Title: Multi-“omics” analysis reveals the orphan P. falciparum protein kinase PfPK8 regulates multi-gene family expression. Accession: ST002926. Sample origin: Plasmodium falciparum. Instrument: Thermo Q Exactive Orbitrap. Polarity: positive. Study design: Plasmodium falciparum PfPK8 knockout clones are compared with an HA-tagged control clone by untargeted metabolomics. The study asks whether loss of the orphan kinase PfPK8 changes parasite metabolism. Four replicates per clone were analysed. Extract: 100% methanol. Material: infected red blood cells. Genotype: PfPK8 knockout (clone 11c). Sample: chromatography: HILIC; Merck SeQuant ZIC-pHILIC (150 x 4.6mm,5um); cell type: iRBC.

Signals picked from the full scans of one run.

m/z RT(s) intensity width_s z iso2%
598.416 467 2.2e6 5 1 -
524.371 467 2.1e6 6 1 76
151.096 467 2.0e6 5 - -
597.434 467 1.7e6 5 - -
130.086 467 1.6e6 5 - -
272.197 467 1.5e6 5 - -
229.155 467 1.4e6 6 - -
227.175 468 4.0e7 5 1 -
453.845 468 1.5e7 5 - -
530.282 468 1.5e7 6 1 -
371.265 468 6.8e6 5 1 -
242.284 468 6.3e6 5 1 -
247.166 468 3.8e6 5 1 -
496.340 468 3.4e6 6 1 -
231.170 468 3.2e6 5 1 -
372.249 468 2.9e6 6 - -
485.332 468 2.7e6 5 - -
348.257 468 2.1e6 6 - -
203.139 468 1.7e6 6 - -
124.087 468 1.4e6 5 - -
340.259 469 2.1e8 6 2 -
476.250 469 1.7e7 6 1 5
332.331 469 1.7e7 6 1 3
298.097 469 1.0e7 6 1 -
304.300 469 5.7e6 18 1 -
123.055 469 4.4e6 5 - -
302.305 469 3.2e6 6 1 -
412.796 469 3.1e6 5 - -
299.220 469 2.5e6 5 - -
636.336 469 2.3e6 5 1 -
331.254 469 2.2e6 7 2 -
356.254 469 2.1e6 6 2 -
189.123 469 2.1e6 20 - -
299.711 469 1.7e6 6 2 -
412.304 469 1.6e6 5 - -
244.154 469 1.6e6 6 - -
520.240 469 1.5e6 6 - -
276.728 470 3.5e6 6 2 -
762.598 473 1.6e6 42 - -
219.134 485 1.5e6 41 - -
170.081 494 2.5e6 12 1 -
145.097 512 1.5e6 126 1 -
302.150 513 3.7e6 36 1 -
215.139 529 2.1e6 41 - -
261.088 532 3.5e6 52 1 5
277.062 532 1.9e6 40 - -
499.186 538 3.3e6 98 1 12
460.214 548 9.9e6 14 1 -
223.119 548 2.2e6 13 - -
615.403 549 7.0e6 15 1 12
222.116 550 2.3e7 12 - -
698.313 550 1.8e6 14 1 20
239.138 558 2.8e6 23 - -
239.079 562 5.1e6 12 - -
239.138 570 2.6e6 7 - -
239.072 573 5.2e6 6 - -
239.146 573 1.6e6 17 - -
239.085 576 4.9e6 13 - -
239.065 577 2.7e6 14 - -
239.203 577 1.4e6 7 - -
239.152 577 1.4e6 5 - -
239.079 578 7.0e6 6 - -
343.198 578 2.6e6 25 1 -
477.132 579 1.7e6 5 - -
239.126 580 5.5e6 5 - -
477.262 580 1.4e6 8 - -
373.233 583 4.2e6 59 - -
975.384 583 2.3e6 93 - -
477.278 583 2.0e6 12 - -
581.296 584 1.4e6 17 1 -
239.131 587 9.9e6 18 1 -
239.085 587 7.5e6 6 - -
239.072 587 4.4e6 4 - -
477.147 587 1.4e6 10 - -
239.137 590 4.8e6 4 - -
239.065 597 1.8e6 15 - -
239.131 598 1.1e7 7 1 -
239.085 598 8.1e6 15 - -
130.050 598 6.1e6 20 1 -
239.072 598 5.3e6 5 - -
477.277 598 2.0e6 6 - -
655.297 602 5.0e6 19 1 12
417.198 603 1.4e7 18 - -
270.315 603 2.0e6 59 - -
239.080 605 7.5e6 14 - -
239.138 606 4.7e6 12 - -
418.201 607 2.6e6 22 1 -
375.144 607 2.3e6 11 1 -
137.046 608 4.5e7 12 1 -
120.081 613 1.5e6 15 1 -
404.185 614 1.1e7 14 1 5
166.086 614 1.0e7 15 1 -
118.086 614 1.8e6 161 - -
239.073 623 5.9e6 10 - -
239.145 627 3.0e6 22 - -
239.079 628 2.2e7 4 - -
239.125 628 1.4e7 7 - -
477.133 628 5.8e6 5 1 -
477.262 628 3.6e6 6 - -
477.299 628 1.9e6 7 - -
835.854 628 1.4e6 8 - -
953.402 630 8.1e6 22 1 31
834.353 630 2.1e6 18 1 -
99.092 630 1.8e6 24 - -
954.903 630 1.4e6 10 2 -
239.105 631 1.1e9 24 1 4
477.205 631 3.5e8 19 1 10
715.303 631 3.3e7 22 1 21
450.194 631 2.0e6 81 - -
425.207 631 1.7e6 21 - -
953.904 633 2.3e6 16 - -
239.152 633 1.9e6 17 - -
834.854 633 1.8e6 18 2 -
239.125 634 1.0e7 7 - -
239.010 634 2.2e6 16 - -
239.079 635 1.5e7 7 - -
239.139 635 7.4e6 16 - -
477.131 635 3.8e6 7 - -
1072.451 636 1.6e6 19 - -
239.085 642 5.4e6 10 - -
499.187 643 3.7e6 10 1 10
737.285 643 3.3e6 110 1 20
342.169 643 1.6e6 121 1 -
370.200 645 1.3e7 10 1 5
261.088 645 3.7e6 12 1 4
277.062 647 1.9e6 13 1 10
86.096 649 1.4e6 4 - -
132.102 651 4.1e7 12 1 -
212.095 651 1.6e7 245 - -
318.166 651 3.1e6 16 1 4
86.096 651 1.9e6 6 1 -
269.088 651 1.8e6 11 1 -
137.046 651 1.6e6 12 1 -
261.144 651 1.5e6 15 1 -
128.071 651 1.4e6 255 - -
384.187 655 1.2e7 17 1 -
440.250 655 5.9e6 20 1 4
406.170 655 1.4e6 16 - -
334.161 671 1.8e6 20 1 4
132.102 676 2.9e7 14 1 -
86.096 680 1.6e6 9 1 -
337.679 684 1.5e6 14 2 -
187.108 685 5.6e7 17 1 1
230.248 685 1.9e6 54 - -
217.118 689 2.7e7 19 1 1
150.058 691 1.0e7 12 1 4
205.097 694 8.2e6 15 1 -
188.071 694 2.9e6 15 1 -
244.093 709 4.1e6 14 1 -
227.114 714 3.7e6 14 1 -
213.098 717 9.6e6 20 - -
253.129 725 2.8e6 14 1 2
152.057 735 9.0e6 13 1 -
149.023 735 1.5e6 158 - -
130.086 740 5.1e7 13 1 -
247.058 743 2.7e6 14 1 -
255.101 746 5.3e6 14 1 4
118.086 748 4.6e7 13 1 -
709.073 755 1.4e6 23 - -
332.075 755 1.4e6 14 1 -
711.070 760 2.8e6 23 - -
717.061 760 1.6e6 24 1 45
713.067 761 3.3e6 23 1 81
116.071 764 6.5e7 13 1 -
327.130 769 1.3e7 14 1 2
182.081 772 3.0e7 13 1 1
165.055 772 3.1e6 13 1 -
378.151 772 2.6e6 10 1 3
136.076 772 1.8e6 14 1 -
363.155 774 1.4e6 9 1 -
204.063 775 1.7e6 12 1 -
230.113 788 2.3e7 14 1 -
166.053 798 5.8e6 13 1 5
233.113 802 2.2e6 14 1 -
330.073 803 2.4e6 28 1 5
213.098 806 3.5e6 15 1 -
695.133 812 2.3e6 11 1 7
247.092 812 2.0e6 13 1 -
370.052 812 1.9e6 17 1 -
348.070 813 4.7e7 13 1 2
385.129 813 2.2e7 14 - -
136.062 813 1.4e6 14 1 -
386.132 817 3.7e6 14 - -
277.103 818 3.5e6 11 1 -
489.266 818 1.9e6 13 1 -
246.181 825 6.3e6 14 - -
233.077 830 1.4e6 11 - -
251.070 833 4.4e6 12 1 5
263.087 836 7.9e6 11 1 2
170.058 836 2.5e6 11 - -
428.035 839 1.5e6 12 1 -
664.116 840 6.5e7 14 1 6
123.055 841 2.9e6 12 1 -
332.562 842 8.8e7 12 2 -
244.202 842 1.6e6 102 1 -
542.068 843 7.5e6 13 1 6
524.058 843 1.7e6 12 - -
971.200 844 4.4e6 14 1 16
490.250 844 2.3e6 14 1 -
308.091 845 3.1e8 14 1 4
